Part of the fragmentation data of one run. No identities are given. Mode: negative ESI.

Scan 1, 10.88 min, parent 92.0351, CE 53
m/z  Abund
51.1391  87
53.1070  90
60.0837  93
68.6242  106
86.7230  92
92.0353  999

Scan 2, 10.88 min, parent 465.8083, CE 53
m/z  Abund
51.8101  345
55.1717  460
59.4739  374
62.1529  512
78.6928  458
89.4274  450
91.9726  999
91.9777  639
105.8200  504
170.8948  454

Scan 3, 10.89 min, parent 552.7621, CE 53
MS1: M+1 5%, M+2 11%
m/z  Abund
50.4517  671
51.9509  767
55.3771  731
80.2979  807
83.5374  784
108.9495  761
550.7875  999

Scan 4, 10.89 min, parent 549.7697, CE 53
m/z  Abund
56.1828  668
75.7903  756
105.3117  864
136.7536  759
155.7827  754
175.5237  807
194.0075  851
220.6306  845
470.1942  999
544.9200  981

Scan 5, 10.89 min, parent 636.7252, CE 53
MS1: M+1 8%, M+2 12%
m/z  Abund
52.9028  194
55.9101  227
91.9741  999
215.2609  305
234.0509  322
280.3006  281
382.8422  401
553.0972  313

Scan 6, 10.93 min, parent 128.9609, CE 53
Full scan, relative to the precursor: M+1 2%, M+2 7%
m/z  Abund
53.3025  836
61.0229  999
68.8152  858
75.3845  832
127.2511  917

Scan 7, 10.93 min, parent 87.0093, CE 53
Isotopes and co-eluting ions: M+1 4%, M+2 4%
m/z  Abund
52.6733  118
66.5335  124
87.0094  999

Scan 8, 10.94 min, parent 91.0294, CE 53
m/z  Abund
65.6624  208
82.4149  205
91.0297  999

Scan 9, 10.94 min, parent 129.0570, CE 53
m/z  Abund
54.1779  686
54.4902  739
56.9315  653
58.4054  669
129.0573  999

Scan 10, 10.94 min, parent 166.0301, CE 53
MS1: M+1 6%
m/z  Abund
71.0750  59
79.9577  999
93.8557  52
124.0086  498
166.0293  107

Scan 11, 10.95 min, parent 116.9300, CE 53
m/z  Abund
61.9404  592
71.6866  619
91.9749  999

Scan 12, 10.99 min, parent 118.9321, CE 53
m/z  Abund
59.0139  250
77.9993  257
91.9748  999
115.0444  306

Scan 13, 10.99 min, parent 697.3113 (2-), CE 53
m/z  Abund
109.0188  357
109.4307  271
116.5002  263
195.3726  307
211.1267  281
459.3116  320
697.3117  999

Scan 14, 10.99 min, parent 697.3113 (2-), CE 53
m/z  Abund
109.0180  241
118.5590  176
174.0328  165
196.8593  186
220.9411  176
397.7958  197
462.8024  213
467.8907  221
642.9316  200
697.3160  999

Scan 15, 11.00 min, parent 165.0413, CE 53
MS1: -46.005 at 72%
m/z  Abund
53.0172  814
53.6102  894
62.4400  999
113.2399  986
153.3248  948
165.0425  999

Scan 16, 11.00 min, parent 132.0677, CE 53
m/z  Abund
50.1785  567
51.3599  608
56.5461  637
60.1208  559
68.3851  650
79.0628  770
83.5282  789
85.9435  779
132.0677  999

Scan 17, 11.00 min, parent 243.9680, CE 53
m/z  Abund
98.0853  961
103.1177  862
111.0935  871
222.0146  999

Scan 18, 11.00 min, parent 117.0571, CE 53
m/z  Abund
64.9442  439
73.0299  999
74.0655  452
96.0181  451

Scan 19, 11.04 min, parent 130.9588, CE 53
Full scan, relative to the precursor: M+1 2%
m/z  Abund
58.0544  738
85.0666  999
90.9936  898

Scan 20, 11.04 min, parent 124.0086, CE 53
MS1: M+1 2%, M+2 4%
m/z  Abund
79.9577  999
124.0087  517

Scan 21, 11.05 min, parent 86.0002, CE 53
m/z  Abund
52.2104  209
80.5188  231
86.0002  999

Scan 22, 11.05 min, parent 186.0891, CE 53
m/z  Abund
57.0458  809
150.8416  630
155.8658  734
168.0787  999

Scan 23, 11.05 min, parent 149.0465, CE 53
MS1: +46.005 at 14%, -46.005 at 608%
m/z  Abund
57.1620  544
57.2439  494
62.0425  497
66.8168  460
67.6377  427
69.2539  490
89.0252  999
94.5564  431
124.5821  528
146.4054  505

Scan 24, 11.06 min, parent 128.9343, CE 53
m/z  Abund
57.2240  890
62.3340  886
80.1057  999
83.7687  975
93.8937  941
103.5370  922

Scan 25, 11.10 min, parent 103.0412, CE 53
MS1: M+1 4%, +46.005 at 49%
m/z  Abund
57.0344  384
59.0138  999
73.0297  199
103.0413  485

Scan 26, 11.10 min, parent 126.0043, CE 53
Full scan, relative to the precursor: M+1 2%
m/z  Abund
81.9536  999
81.9612  139
126.0046  470

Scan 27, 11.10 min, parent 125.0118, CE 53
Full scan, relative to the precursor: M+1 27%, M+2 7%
m/z  Abund
79.9577  999
80.9573  271
80.9620  40
125.0133  319

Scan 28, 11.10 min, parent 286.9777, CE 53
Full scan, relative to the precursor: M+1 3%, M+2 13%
m/z  Abund
57.6865  34
79.9577  999
82.4781  35
103.7549  46
106.7915  41
124.0088  653
138.7673  37
178.5807  40
181.5863  37
209.7292  38

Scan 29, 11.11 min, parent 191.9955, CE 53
m/z  Abund
55.9915  58
79.9577  999
124.0086  570
181.1400  71

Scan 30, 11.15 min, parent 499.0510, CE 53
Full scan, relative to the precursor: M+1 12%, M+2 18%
m/z  Abund
79.9577  999
110.9405  69
124.0087  957
145.8223  69
249.0226  113
327.7519  76
447.2033  68

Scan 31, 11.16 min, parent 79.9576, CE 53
m/z  Abund
79.9577  999

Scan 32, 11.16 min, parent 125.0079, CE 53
m/z  Abund
79.9577  999
80.9572  295
125.0117  368

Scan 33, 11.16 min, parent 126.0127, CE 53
m/z  Abund
81.9536  999
81.9611  134
126.0131  67

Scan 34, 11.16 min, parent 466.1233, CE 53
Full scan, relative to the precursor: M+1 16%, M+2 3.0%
m/z  Abund
79.9577  999
124.0087  543
466.1267  32

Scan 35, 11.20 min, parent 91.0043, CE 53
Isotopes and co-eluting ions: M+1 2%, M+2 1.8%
m/z  Abund
55.6065  943
62.3885  864
64.7013  917
70.3387  919
74.3322  883
78.7867  999

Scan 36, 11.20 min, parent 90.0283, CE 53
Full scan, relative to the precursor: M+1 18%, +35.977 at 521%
m/z  Abund
53.6664  31
54.0807  31
56.6809  30
59.4259  33
72.0173  60
73.4819  32
80.5538  34
90.0284  999

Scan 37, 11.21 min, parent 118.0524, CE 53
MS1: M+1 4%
m/z  Abund
65.9915  21
72.0092  543
74.0249  999
118.0523  306

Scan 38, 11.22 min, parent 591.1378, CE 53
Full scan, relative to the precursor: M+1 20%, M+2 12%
m/z  Abund
79.9577  999
91.9752  375
124.0089  560
134.1645  116
168.0890  112
171.9786  110
219.1854  121
408.7859  140
466.1204  155
578.3796  134

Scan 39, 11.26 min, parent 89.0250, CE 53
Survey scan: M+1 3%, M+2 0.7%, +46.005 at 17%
m/z  Abund
71.0139  33
87.0094  18
89.0250  999

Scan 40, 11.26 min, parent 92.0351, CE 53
m/z  Abund
57.9616  70
74.0243  91
92.0353  999

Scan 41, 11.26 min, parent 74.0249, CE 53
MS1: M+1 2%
m/z  Abund
73.9708  11
74.0250  999

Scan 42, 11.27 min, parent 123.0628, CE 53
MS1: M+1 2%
m/z  Abund
75.0130  536
77.0287  999
79.9576  215
91.0602  23
123.0627  324

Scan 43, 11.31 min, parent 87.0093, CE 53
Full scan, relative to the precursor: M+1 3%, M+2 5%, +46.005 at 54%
m/z  Abund
61.2506  118
87.0093  999

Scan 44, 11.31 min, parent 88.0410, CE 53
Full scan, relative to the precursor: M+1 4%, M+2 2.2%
m/z  Abund
50.9418  19
51.3409  17
54.5153  17
67.1870  21
72.1543  22
88.0410  999

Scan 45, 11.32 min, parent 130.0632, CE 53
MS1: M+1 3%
m/z  Abund
57.0727  26
88.0411  999
128.0365  74

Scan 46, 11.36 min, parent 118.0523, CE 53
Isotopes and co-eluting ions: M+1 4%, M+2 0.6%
m/z  Abund
59.9982  540
72.0093  667
74.0134  553
74.0249  896
76.0294  999

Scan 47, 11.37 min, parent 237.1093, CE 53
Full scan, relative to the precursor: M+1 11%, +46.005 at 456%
m/z  Abund
53.4674  865
56.5507  800
56.5794  693
63.4892  914
68.0363  999
73.7333  901
90.0450  817
94.2101  890
109.8676  816

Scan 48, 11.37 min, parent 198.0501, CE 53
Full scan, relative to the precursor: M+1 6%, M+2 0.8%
m/z  Abund
88.0410  999
112.0532  26
130.0634  137
156.0287  21

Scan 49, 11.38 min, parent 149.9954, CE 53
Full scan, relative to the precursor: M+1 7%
m/z  Abund
50.8907  817
58.3893  734
78.9010  747
88.7725  794
121.0064  999

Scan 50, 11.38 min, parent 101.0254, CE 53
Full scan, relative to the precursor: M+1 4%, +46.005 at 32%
m/z  Abund
59.0137  999
71.0142  460
73.0296  886
101.0256  441

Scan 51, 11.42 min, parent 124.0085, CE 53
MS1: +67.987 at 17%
m/z  Abund
51.1923  34
58.7487  35
59.7415  32
62.1744  35
79.9577  999
86.2239  47
89.4836  35
120.4327  46
124.0085  502

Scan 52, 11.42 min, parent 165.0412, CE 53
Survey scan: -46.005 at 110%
m/z  Abund
52.1831  484
62.2452  514
85.7090  643
91.9741  999
102.6793  662
126.2722  624
152.0578  622

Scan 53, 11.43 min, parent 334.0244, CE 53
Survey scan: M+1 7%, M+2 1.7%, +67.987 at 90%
m/z  Abund
88.0411  999
91.9753  35
112.0528  31
112.9872  83
130.0636  124
198.0500  147

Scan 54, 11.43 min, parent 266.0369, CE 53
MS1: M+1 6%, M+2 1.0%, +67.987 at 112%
m/z  Abund
88.0411  999
91.9772  35
112.0530  44
130.0633  119
142.0255  34
156.0282  54
196.9672  31
198.0501  159
253.7198  34

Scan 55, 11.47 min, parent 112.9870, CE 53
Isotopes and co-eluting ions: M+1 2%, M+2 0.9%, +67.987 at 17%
m/z  Abund
59.7278  274
69.2386  308
81.5169  244
84.9914  999
91.9719  467
91.9769  597

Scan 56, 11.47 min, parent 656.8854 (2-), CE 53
m/z  Abund
112.9871  999
180.9737  47
248.9603  40
316.9472  55
384.9357  275
452.9230  164
520.9103  411
588.8975  101
656.8867  30

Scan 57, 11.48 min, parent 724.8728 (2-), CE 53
m/z  Abund
112.9871  999
180.9740  53
248.9602  41
316.9475  80
384.9358  66
452.9228  299
520.9109  176
588.8982  437
656.8868  89
724.8747  45

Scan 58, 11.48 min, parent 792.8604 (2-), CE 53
m/z  Abund
112.9871  999
180.9741  91
248.9604  107
384.9349  121
452.9230  112
520.9102  504
588.8980  318
656.8863  542
724.8735  171
792.8632  92

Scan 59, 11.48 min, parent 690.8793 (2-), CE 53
m/z  Abund
112.9871  999
248.9607  112
316.9472  157
520.9119  115
588.8956  164
656.8870  105
724.8732  126
792.8585  119
860.8472  104
928.8355  103

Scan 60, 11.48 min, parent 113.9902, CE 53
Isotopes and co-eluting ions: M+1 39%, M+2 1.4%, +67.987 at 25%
m/z  Abund
59.3338  399
59.7346  414
65.0765  361
66.2334  493
90.2024  438
91.9725  999
91.9783  824

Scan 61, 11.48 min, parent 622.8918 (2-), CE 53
m/z  Abund
87.9086  276
91.9748  999
112.3176  316
125.7765  283
169.5663  303
353.9157  294
397.6387  303
398.3255  341
640.8048  317
656.7479  304

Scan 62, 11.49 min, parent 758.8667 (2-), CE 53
m/z  Abund
112.9871  999
180.9741  106
248.9607  152
316.9468  110
520.9109  91
724.8705  102
792.8599  114
860.8449  112
928.8278  112
996.8279  108

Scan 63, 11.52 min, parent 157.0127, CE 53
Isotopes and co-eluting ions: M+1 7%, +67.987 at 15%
m/z  Abund
89.0250  999

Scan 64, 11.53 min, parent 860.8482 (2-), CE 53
m/z  Abund
180.9743  315
248.9605  256
452.9230  269
520.9097  253
588.8985  999
656.8851  426
724.8740  953
792.8620  343
860.8492  210
1132.7996  140

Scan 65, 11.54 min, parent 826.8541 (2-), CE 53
m/z  Abund
180.9738  659
248.9609  999
316.9475  725
792.8547  614
860.8499  671
928.8331  605
996.8282  669
1064.8104  691
1132.7960  821
1200.7932  564

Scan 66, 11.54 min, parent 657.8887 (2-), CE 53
m/z  Abund
112.9871  999
113.9903  224
180.9745  45
384.9348  120
385.9392  141
452.9212  43
453.9254  149
520.9058  106
521.9142  419
589.9034  112

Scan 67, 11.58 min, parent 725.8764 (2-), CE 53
m/z  Abund
112.9871  999
113.9904  134
180.9741  66
452.9211  104
453.9254  147
520.9111  54
521.9152  106
588.8980  92
589.9016  273
657.8894  89

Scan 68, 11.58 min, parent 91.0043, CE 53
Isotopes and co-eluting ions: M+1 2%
m/z  Abund
50.4863  825
50.5954  829
52.0500  935
60.7870  999
65.2591  929
68.9796  937

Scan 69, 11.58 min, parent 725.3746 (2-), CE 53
m/z  Abund
112.9872  999
180.9737  66
248.9599  50
316.9467  82
384.9356  71
452.9230  285
520.9103  176
588.8981  353
656.8847  80
792.8593  22

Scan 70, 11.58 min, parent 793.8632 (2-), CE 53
m/z  Abund
112.9871  999
113.9896  159
248.9604  114
316.9487  92
452.9229  89
520.9111  156
521.9114  239
589.9070  241
657.8903  470
725.8795  101

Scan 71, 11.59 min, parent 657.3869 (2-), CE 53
m/z  Abund
112.9872  999
180.9739  40
248.9598  46
316.9466  52
384.9357  247
452.9228  171
520.9102  402
588.8966  76

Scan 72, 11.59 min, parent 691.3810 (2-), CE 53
m/z  Abund
112.9871  999
180.9733  93
248.9612  111
384.9348  85
452.9225  119
520.9113  122
588.9010  119
656.8862  115
724.8729  100
860.8514  87

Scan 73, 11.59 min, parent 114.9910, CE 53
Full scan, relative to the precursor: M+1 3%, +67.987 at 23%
m/z  Abund
57.4618  314
76.1196  318
83.0148  357
91.9729  999
95.6082  306
105.8929  307

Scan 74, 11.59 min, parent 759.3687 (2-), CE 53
m/z  Abund
112.9872  999
180.9742  138
248.9608  164
384.9362  114
520.9102  124
588.8970  116
792.8625  108
860.8521  100
928.8415  140
996.8253  113

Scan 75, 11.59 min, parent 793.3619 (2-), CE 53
m/z  Abund
112.9871  999
180.9741  109
248.9605  128
316.9468  79
384.9352  133
452.9236  129
520.9098  433
588.8983  289
656.8864  465
724.8729  155

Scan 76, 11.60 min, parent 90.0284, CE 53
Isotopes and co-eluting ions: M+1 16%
m/z  Abund
51.4214  41
57.2038  45
77.6128  45
78.7476  57
90.0284  999

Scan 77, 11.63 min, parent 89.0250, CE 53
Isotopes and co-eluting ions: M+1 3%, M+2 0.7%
m/z  Abund
71.0140  26
87.0094  18
89.0252  999

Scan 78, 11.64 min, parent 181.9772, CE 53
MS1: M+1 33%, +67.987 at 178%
m/z  Abund
57.4450  914
58.9768  837
63.4253  846
66.1867  999
74.3728  870
85.7104  988

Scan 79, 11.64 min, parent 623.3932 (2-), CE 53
m/z  Abund
91.9718  999
91.9766  997
112.9873  954
126.6242  600
208.3959  617
326.9762  726
327.9164  619
560.9913  650
697.3243  630
909.5765  646

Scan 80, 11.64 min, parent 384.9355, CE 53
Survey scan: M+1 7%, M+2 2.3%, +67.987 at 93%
m/z  Abund
91.9719  751
91.9766  999
112.9871  912
114.9911  766
218.1320  570
233.1470  596
257.9982  616
266.0210  584

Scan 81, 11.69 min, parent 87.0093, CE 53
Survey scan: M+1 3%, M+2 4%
m/z  Abund
52.4217  240
87.0094  999

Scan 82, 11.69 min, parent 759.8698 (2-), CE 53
m/z  Abund
107.7405  92
112.9869  999
113.9905  131
248.9618  114
279.0368  107
634.0785  122

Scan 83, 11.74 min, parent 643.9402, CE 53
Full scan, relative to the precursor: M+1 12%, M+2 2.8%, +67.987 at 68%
m/z  Abund
91.9750  99
98.0258  43
100.0415  732
112.9869  35
140.0342  65
168.0289  999
236.0158  483
371.9904  70
507.9652  253
575.9543  79

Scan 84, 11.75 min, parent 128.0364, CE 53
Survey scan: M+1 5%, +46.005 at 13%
m/z  Abund
83.8936  113
89.9592  111
91.9731  436
128.0368  999

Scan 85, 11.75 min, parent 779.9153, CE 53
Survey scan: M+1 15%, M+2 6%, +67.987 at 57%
m/z  Abund
91.9723  91
91.9780  98
100.0415  999
112.9871  62
140.0346  109
168.0288  972
236.0158  677
507.9641  124
575.9548  63
643.9411  104

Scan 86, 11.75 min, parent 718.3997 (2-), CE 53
m/z  Abund
100.0413  471
112.9872  332
168.0288  999
174.0424  369
236.0155  654
242.0282  412
283.5135  183
304.0011  268
548.8113  184
1209.0005  182

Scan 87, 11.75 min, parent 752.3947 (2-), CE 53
m/z  Abund
106.5438  101
112.9871  355
120.6388  104
168.0290  999
191.9662  101
205.3093  95
236.0162  626
304.0022  191
352.3537  95
447.8687  103

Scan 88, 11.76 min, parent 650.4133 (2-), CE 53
m/z  Abund
91.9722  673
133.2862  405
167.5965  442
174.0425  999
242.0301  602
262.7201  420
342.2390  409
513.9788  514
635.4091  452
1166.2667  502

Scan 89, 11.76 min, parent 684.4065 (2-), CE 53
m/z  Abund
129.5585  584
157.6156  550
168.0294  818
169.1292  538
236.0150  999
265.7839  611
440.4207  534
896.2700  626
1117.5616  718
1140.1538  617

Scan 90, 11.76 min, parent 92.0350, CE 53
m/z  Abund
75.1627  97
75.9606  88
92.0353  999

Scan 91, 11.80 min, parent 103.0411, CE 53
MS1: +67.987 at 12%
m/z  Abund
57.0344  284
59.0137  999
73.0296  362
91.9735  174
103.0413  768

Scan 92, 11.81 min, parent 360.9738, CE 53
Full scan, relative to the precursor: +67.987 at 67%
m/z  Abund
89.0252  999
91.9759  346
203.1319  238
224.2161  213
233.9790  208

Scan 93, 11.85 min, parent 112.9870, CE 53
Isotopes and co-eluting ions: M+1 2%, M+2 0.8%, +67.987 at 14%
m/z  Abund
78.0159  375
84.9912  999
91.9719  525
91.9770  606

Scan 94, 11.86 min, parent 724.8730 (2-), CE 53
m/z  Abund
112.9871  999
180.9737  51
248.9601  39
316.9472  72
384.9346  57
452.9229  349
520.9100  193
588.8981  425
656.8896  87
724.8719  44

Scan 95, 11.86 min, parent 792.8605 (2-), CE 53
m/z  Abund
112.9871  999
180.9743  84
248.9604  73
384.9353  105
452.9246  134
520.9093  522
588.8976  295
656.8859  567
724.8732  160
792.8600  111

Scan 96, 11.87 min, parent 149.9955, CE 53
m/z  Abund
66.5151  701
82.8767  866
97.9336  999
105.5896  808
110.6895  865
119.3070  858
119.6805  796

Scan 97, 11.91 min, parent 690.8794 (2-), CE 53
m/z  Abund
111.5837  236
112.0230  237
112.9871  999
175.0788  258
318.7213  281
335.3722  280
402.8663  300
551.0656  268
1122.9656  317

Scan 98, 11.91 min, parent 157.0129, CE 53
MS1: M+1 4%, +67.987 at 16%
m/z  Abund
89.0251  999
91.9749  49
110.4143  21

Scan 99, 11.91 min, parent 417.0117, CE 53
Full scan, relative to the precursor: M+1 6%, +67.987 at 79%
m/z  Abund
84.0460  80
91.9762  95
112.9871  135
127.0525  226
128.0367  106
145.0631  999
167.0447  183
213.0498  122
281.0373  168
349.0240  137

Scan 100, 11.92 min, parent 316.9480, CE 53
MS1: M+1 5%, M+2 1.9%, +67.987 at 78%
m/z  Abund
91.9738  927
112.9872  999
113.9905  898
118.1177  639

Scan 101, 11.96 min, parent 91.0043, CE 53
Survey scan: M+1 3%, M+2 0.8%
m/z  Abund
54.2046  945
63.0161  903
67.8916  999

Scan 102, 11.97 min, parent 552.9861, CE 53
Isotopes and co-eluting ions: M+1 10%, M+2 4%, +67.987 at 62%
m/z  Abund
84.0458  183
91.9774  181
112.9868  657
127.0529  302
145.0632  999
167.0449  256
316.9488  385
370.0872  155
417.0158  316
449.9400  152

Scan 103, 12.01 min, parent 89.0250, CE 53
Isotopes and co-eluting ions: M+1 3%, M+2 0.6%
m/z  Abund
71.0140  32
87.0093  19
89.0251  999

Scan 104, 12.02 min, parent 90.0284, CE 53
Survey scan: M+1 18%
m/z  Abund
52.5766  28
55.1205  31
74.9995  37
90.0285  999

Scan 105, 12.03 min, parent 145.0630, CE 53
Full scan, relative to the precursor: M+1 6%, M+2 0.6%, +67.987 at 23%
m/z  Abund
58.0296  454
59.9574  310
84.0461  276
109.0425  306
127.0525  575
129.0573  999
130.0410  669

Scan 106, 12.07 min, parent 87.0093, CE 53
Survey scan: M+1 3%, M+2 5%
m/z  Abund
50.9083  134
52.8328  151
59.7525  155
61.6391  164
73.1187  178
74.2872  158
80.3187  176
87.0092  999

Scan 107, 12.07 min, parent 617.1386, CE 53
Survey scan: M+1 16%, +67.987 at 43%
m/z  Abund
86.0054  793
86.0643  846
97.1065  993
140.1766  999
169.9596  934

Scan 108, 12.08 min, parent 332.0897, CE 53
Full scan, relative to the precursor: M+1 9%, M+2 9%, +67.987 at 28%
m/z  Abund
61.0435  243
74.0250  333
126.1564  285
127.0526  563
128.0366  574
145.0631  999
332.0880  741

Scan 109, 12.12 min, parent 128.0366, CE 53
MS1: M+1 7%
m/z  Abund
53.2427  161
58.5894  140
104.9184  156
107.9115  194
128.0368  999

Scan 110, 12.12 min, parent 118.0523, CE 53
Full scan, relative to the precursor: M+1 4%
m/z  Abund
52.6364  124
61.1267  117
72.0093  650
74.0250  999
80.3880  134
118.0526  312

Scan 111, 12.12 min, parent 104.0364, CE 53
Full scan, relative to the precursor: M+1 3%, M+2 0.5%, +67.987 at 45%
m/z  Abund
72.0093  564
74.0250  999
104.0365  558

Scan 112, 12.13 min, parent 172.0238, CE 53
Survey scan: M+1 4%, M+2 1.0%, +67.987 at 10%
m/z  Abund
72.0092  206
74.0248  338
104.0363  999

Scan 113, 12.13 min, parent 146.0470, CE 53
m/z  Abund
102.0573  999
110.0456  178
128.0363  375
128.0563  473
146.0471  330

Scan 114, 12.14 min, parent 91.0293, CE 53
m/z  Abund
54.3553  169
75.7833  203
89.4256  214
91.0294  999

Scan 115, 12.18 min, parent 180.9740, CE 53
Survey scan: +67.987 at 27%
m/z  Abund
66.5527  883
81.3180  939
83.7866  918
89.5440  924
99.0162  921
104.0740  999

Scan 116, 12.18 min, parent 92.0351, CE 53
m/z  Abund
65.9683  99
83.0434  96
92.0353  999

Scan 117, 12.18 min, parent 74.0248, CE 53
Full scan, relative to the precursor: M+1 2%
m/z  Abund
50.5199  11
52.4751  11
53.1191  12
65.8774  11
74.0249  999

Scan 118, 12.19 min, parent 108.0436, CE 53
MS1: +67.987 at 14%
m/z  Abund
62.9293  39
75.0130  578
77.0287  999
79.0380  39
108.0437  535

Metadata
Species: Rattus norvegicus
Instrument: Thermo Q Exactive Orbitrap
Sample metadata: time: 3 weeks treatment; health: chronic social isolation (depression model); treatment: vehicle (saline); material: serum; chromatography: HILIC; SeQuant ZIC-HILIC (150 x 2.1mm,5um)
Study: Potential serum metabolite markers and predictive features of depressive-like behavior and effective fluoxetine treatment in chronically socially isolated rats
